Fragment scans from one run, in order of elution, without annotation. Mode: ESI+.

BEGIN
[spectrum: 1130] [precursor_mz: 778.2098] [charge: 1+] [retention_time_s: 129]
peak_mz;RA
55.0441;65
91.0580;68
100.0873;68
110.9187;75
149.0135;73
241.0665;78
329.9445;71
355.0677;90
713.6583;100
END

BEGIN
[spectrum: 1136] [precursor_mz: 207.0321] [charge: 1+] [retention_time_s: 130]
peak_mz;RA
104.4525;100
111.7614;88
END

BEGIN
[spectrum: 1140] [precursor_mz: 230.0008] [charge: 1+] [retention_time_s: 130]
peak_mz;RA
58.8876;71
84.9060;88
212.1668;85
230.0026;100
END

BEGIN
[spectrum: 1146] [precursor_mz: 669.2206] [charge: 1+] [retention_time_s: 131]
peak_mz;RA
59.0613;100
109.1037;3
205.2638;3
213.9861;3
225.1978;3
255.1474;3
262.9139;3
297.0195;3
298.7236;3
END

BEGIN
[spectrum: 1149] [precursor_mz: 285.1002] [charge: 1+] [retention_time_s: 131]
peak_mz;RA
225.0426;100
225.0620;35
226.0427;4
227.0212;21
227.0405;62
229.0007;5
229.0210;4
247.0110;4
261.0312;3
268.9781;12
END

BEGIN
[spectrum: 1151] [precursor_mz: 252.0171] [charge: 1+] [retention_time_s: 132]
peak_mz;RA
70.9529;36
110.0895;36
117.0455;35
132.8959;33
163.8279;37
167.0555;61
168.0559;75
198.0788;33
229.0016;100
247.0110;51
END

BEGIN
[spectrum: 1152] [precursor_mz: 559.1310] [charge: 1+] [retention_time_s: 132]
peak_mz;RA
91.0581;6
93.0549;3
224.0644;5
225.0616;3
355.0721;4
358.0686;6
359.0646;4
360.0731;3
543.0894;4
559.1313;100
END

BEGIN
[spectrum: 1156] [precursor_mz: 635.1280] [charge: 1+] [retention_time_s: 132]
peak_mz;RA
56.0650;14
91.0581;40
121.8382;17
170.1967;17
635.1373;100
END

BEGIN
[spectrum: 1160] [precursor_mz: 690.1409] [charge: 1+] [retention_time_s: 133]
peak_mz;RA
91.0582;100
135.0566;47
148.9653;43
167.0553;77
174.1304;42
179.1587;42
251.8696;47
534.9695;88
END

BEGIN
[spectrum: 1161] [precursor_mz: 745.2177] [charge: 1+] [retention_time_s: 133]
peak_mz;RA
59.0613;100
74.5115;4
76.7648;3
80.3882;4
84.6714;4
103.0460;4
153.6043;4
237.5931;4
323.8246;4
END

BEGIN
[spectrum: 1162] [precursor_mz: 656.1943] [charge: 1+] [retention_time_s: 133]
peak_mz;RA
91.0578;100
167.0557;60
330.7372;43
515.0544;42
END

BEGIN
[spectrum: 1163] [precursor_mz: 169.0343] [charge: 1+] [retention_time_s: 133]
peak_mz;RA
51.0817;38
86.0973;81
169.0346;100
END

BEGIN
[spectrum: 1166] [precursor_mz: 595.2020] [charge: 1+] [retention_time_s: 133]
peak_mz;RA
59.0613;100
73.0475;3
91.0579;11
167.0556;4
END

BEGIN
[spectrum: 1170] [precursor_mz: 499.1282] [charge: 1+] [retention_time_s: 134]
peak_mz;RA
57.9592;84
121.1078;79
152.9308;97
414.6800;100
END

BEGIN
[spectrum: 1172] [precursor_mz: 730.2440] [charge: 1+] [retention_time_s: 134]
peak_mz;RA
82.9016;85
125.0994;90
400.3327;100
613.9786;96
END

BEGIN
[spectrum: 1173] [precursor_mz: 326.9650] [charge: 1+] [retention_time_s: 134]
peak_mz;RA
54.0430;49
57.9426;46
67.9358;58
69.9855;47
71.0481;45
109.1415;58
138.1096;52
225.0433;100
268.9774;79
319.0082;62
END

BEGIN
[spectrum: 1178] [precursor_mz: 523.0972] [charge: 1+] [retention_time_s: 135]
peak_mz;RA
73.0477;21
91.0580;100
167.0555;27
223.0652;4
225.0424;9
299.0620;9
301.0616;7
344.9769;15
359.0281;43
418.9948;21
END

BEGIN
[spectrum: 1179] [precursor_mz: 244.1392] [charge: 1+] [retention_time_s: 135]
peak_mz;RA
101.0089;8
119.0192;100
124.0245;4
137.0296;63
142.0350;65
160.0455;27
161.0659;87
179.0529;4
179.0764;71
184.0821;6
END

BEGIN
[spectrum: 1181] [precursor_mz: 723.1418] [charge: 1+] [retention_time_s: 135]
peak_mz;RA
52.0241;69
178.7817;86
181.9993;76
232.8315;86
253.8716;100
END

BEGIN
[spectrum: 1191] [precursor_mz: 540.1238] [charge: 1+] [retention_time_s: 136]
peak_mz;RA
73.0475;16
91.0580;100
167.0552;21
223.0636;19
299.0617;28
356.0706;18
357.0678;15
358.0677;23
400.9857;19
418.9951;73
END

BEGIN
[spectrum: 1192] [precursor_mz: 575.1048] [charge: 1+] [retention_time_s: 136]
peak_mz;RA
52.9684;82
234.9268;100
236.0962;84
262.9995;85
561.1998;91
END

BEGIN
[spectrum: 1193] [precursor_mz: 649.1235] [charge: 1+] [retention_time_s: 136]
peak_mz;RA
95.1120;100
273.9109;95
325.3711;98
409.3364;82
END

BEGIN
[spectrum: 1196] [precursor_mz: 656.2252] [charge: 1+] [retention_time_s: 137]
peak_mz;RA
56.0748;80
63.8844;59
91.0581;81
218.8356;78
359.0148;89
367.1511;95
531.8684;100
581.6753;80
END

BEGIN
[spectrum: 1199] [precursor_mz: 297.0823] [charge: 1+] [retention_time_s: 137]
peak_mz;RA
73.0475;9
91.0580;31
204.9150;4
225.0425;13
237.0789;40
256.2629;13
265.0199;7
266.9993;21
281.0505;29
283.0303;100
END

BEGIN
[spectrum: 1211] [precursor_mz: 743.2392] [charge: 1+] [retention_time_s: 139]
peak_mz;RA
52.9785;6
59.0613;100
92.0680;5
150.0735;5
152.0580;5
221.2150;5
357.8189;6
406.9915;6
536.4328;5
656.5579;5
END

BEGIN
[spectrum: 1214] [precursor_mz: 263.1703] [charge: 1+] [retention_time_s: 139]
peak_mz;RA
101.0090;8
119.0192;96
137.0295;55
161.0281;5
161.0406;10
161.0658;100
179.0523;7
179.0763;80
184.0813;5
203.1129;7
END

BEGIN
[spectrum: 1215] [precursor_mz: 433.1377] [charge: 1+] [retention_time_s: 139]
peak_mz;RA
73.0476;23
76.0408;8
91.0580;100
93.0544;11
342.9986;12
344.9763;19
346.9718;11
359.0266;35
363.0237;13
END

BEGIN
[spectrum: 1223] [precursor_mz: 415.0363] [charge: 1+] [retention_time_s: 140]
peak_mz;RA
73.0476;23
91.0580;100
93.0374;2
119.0861;5
285.0094;12
326.9676;3
344.9763;66
355.0696;25
373.0795;3
415.0357;14
END

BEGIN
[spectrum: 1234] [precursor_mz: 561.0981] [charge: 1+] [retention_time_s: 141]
peak_mz;RA
87.0251;57
87.0475;55
92.0613;56
96.1242;57
447.0486;100
END

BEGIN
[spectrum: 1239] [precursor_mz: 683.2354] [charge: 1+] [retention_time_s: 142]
peak_mz;RA
59.0611;100
71.0776;63
104.1252;66
191.7795;66
375.4160;74
447.8972;81
454.8580;74
527.4471;76
END

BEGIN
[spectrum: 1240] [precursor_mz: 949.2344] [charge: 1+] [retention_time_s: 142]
peak_mz;RA
66.9726;64
73.9541;67
80.9503;65
97.9978;72
196.1312;79
273.0572;87
322.2330;79
684.5284;87
778.8539;100
END

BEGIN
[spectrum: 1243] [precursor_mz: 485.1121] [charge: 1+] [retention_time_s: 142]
peak_mz;RA
93.0547;61
209.1172;71
266.0674;54
308.1981;55
364.0273;90
485.1090;100
END

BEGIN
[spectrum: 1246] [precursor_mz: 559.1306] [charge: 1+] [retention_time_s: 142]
peak_mz;RA
50.2679;40
51.2447;36
92.1558;86
106.5730;46
112.6202;48
120.8072;47
130.8176;49
212.7366;42
361.8280;44
559.1292;100
END

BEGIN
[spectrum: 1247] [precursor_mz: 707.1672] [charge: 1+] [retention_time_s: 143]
peak_mz;RA
65.1990;67
66.5400;70
71.4846;85
72.8198;79
125.8084;75
143.3440;81
173.3370;79
179.4695;77
503.0897;93
604.9661;100
END

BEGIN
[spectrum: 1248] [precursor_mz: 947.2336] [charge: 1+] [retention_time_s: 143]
peak_mz;RA
182.9250;77
253.1181;83
336.0878;82
857.5067;100
944.8043;97
END

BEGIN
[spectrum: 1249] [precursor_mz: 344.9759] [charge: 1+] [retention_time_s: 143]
peak_mz;RA
103.0733;32
145.8205;32
164.9474;33
261.0303;93
268.9781;83
284.2935;57
285.0098;100
344.9772;77
END

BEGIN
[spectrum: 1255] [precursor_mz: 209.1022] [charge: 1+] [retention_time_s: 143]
peak_mz;RA
107.0494;2
135.0805;39
149.0233;37
149.0439;9
167.0554;100
169.0347;6
209.1019;6
END

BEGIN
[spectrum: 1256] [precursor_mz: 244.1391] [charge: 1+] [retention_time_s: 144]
peak_mz;RA
101.0089;10
119.0192;100
124.0247;5
137.0294;57
142.0349;61
160.0456;29
161.0658;83
179.0763;76
184.0821;5
228.0406;8
END

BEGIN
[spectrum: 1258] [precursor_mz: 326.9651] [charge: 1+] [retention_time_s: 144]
peak_mz;RA
51.0079;46
54.9139;50
68.0591;56
107.0289;66
225.0423;100
296.1496;55
END

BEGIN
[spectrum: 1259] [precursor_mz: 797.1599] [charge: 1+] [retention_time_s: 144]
peak_mz;RA
67.0238;97
108.8879;93
447.9098;100
483.2101;99
709.6558;99
END

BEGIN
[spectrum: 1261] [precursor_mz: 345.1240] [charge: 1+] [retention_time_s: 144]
peak_mz;RA
106.0466;19
157.0834;18
203.2489;18
261.0302;100
268.9785;31
273.2173;18
285.0096;25
285.2986;20
300.9905;24
304.8943;20
END

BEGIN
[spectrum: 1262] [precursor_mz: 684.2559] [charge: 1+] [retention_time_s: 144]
peak_mz;RA
63.4384;75
127.3182;85
128.1065;75
139.2229;80
205.3127;100
353.2096;94
673.9012;100
END

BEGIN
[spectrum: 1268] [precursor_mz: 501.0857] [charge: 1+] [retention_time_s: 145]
peak_mz;RA
54.7415;65
62.0906;67
70.6252;75
70.9532;72
75.1804;69
78.2223;74
78.2341;73
86.8622;76
92.1563;92
227.4438;100
END

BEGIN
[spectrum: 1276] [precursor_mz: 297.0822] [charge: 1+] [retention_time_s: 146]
peak_mz;RA
73.0476;8
91.0580;29
148.0865;4
169.1219;4
225.0430;15
256.2640;9
266.9989;17
274.2710;4
281.0516;34
283.0302;100
END

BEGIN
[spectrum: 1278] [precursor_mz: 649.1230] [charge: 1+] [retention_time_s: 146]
peak_mz;RA
52.9405;82
129.0993;83
130.0581;97
164.0508;100
221.8567;85
258.0343;88
END

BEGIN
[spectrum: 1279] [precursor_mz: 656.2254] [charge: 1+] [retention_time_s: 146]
peak_mz;RA
55.0118;56
75.9317;60
91.0581;100
167.0552;90
283.3383;86
308.8506;74
348.0672;79
505.5013;82
END

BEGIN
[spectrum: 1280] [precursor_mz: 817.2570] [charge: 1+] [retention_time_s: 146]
peak_mz;RA
59.0613;100
225.9998;20
272.7918;18
499.3071;18
678.2510;19
END

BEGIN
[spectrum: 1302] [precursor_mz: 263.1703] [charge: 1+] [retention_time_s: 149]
peak_mz;RA
101.0092;9
119.0191;97
137.0295;62
140.9840;4
161.0414;14
161.0658;100
179.0515;8
179.0762;74
183.9923;4
END

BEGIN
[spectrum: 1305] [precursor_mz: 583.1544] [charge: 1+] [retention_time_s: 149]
peak_mz;RA
73.0475;21
90.9620;15
91.0577;100
130.9701;14
185.1334;16
198.9838;18
202.9448;16
222.7435;17
END

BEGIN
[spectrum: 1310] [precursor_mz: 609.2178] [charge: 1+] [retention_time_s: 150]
peak_mz;RA
51.0895;3
58.3885;3
59.0613;100
59.4217;3
92.1548;4
111.2530;4
139.2460;3
526.7591;4
END

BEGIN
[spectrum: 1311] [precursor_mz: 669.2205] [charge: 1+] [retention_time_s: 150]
peak_mz;RA
59.0613;100
67.0570;3
91.0583;5
362.8603;5
427.2445;4
511.6559;5
655.5491;5
END

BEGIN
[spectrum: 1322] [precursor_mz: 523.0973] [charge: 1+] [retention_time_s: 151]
peak_mz;RA
73.0477;16
91.0580;100
109.0688;5
167.0554;12
167.9092;3
257.0389;3
344.9765;5
359.0271;10
418.9944;9
464.0255;3
END

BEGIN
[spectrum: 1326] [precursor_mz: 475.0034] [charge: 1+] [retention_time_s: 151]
peak_mz;RA
69.9247;8
73.0476;21
91.0580;100
110.0785;8
285.3487;10
END

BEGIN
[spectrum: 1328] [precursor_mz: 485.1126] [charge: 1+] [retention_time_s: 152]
peak_mz;RA
59.9028;79
87.1229;86
122.8530;76
485.1157;100
END

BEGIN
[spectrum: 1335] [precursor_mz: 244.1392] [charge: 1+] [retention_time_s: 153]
peak_mz;RA
73.8890;3
101.0092;10
119.0192;100
137.0294;60
142.0350;58
160.0455;33
161.0658;97
179.0764;70
184.0817;6
200.8625;2
END

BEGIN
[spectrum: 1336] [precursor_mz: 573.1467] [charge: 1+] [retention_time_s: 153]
peak_mz;RA
100.0356;50
286.3401;67
296.7901;47
534.0064;55
573.1473;100
END

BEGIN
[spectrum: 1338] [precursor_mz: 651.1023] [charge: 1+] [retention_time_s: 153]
peak_mz;RA
58.0246;50
91.0577;49
148.0261;58
288.0316;55
359.0281;100
408.8578;66
537.7361;70
558.9354;61
END

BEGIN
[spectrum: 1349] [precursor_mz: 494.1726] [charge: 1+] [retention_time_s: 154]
peak_mz;RA
90.0997;88
209.1454;90
328.9805;90
380.0761;95
381.1294;93
401.9993;100
END

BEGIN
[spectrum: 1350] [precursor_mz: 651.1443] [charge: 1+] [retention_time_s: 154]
peak_mz;RA
65.0791;62
205.1557;89
485.0488;75
580.2833;100
END

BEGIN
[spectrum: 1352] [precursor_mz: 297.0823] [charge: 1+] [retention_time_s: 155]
peak_mz;RA
73.0473;5
91.0580;25
134.0748;5
177.8116;5
225.0424;12
256.2633;16
265.0201;6
266.9986;19
281.0512;26
283.0300;100
END

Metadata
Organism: Homo sapiens
Instrument: Thermo Scientific Q Exactive Orbitrap
Sample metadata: material: cerebrospinal fluid; clinical group: secondary progressive multiple sclerosis; method: lipidomics positive mode; treatment: intracerebroventricular transplantation of allogeneic neural stem cells; time: 12 months after transplantation; time group: FU12
Title: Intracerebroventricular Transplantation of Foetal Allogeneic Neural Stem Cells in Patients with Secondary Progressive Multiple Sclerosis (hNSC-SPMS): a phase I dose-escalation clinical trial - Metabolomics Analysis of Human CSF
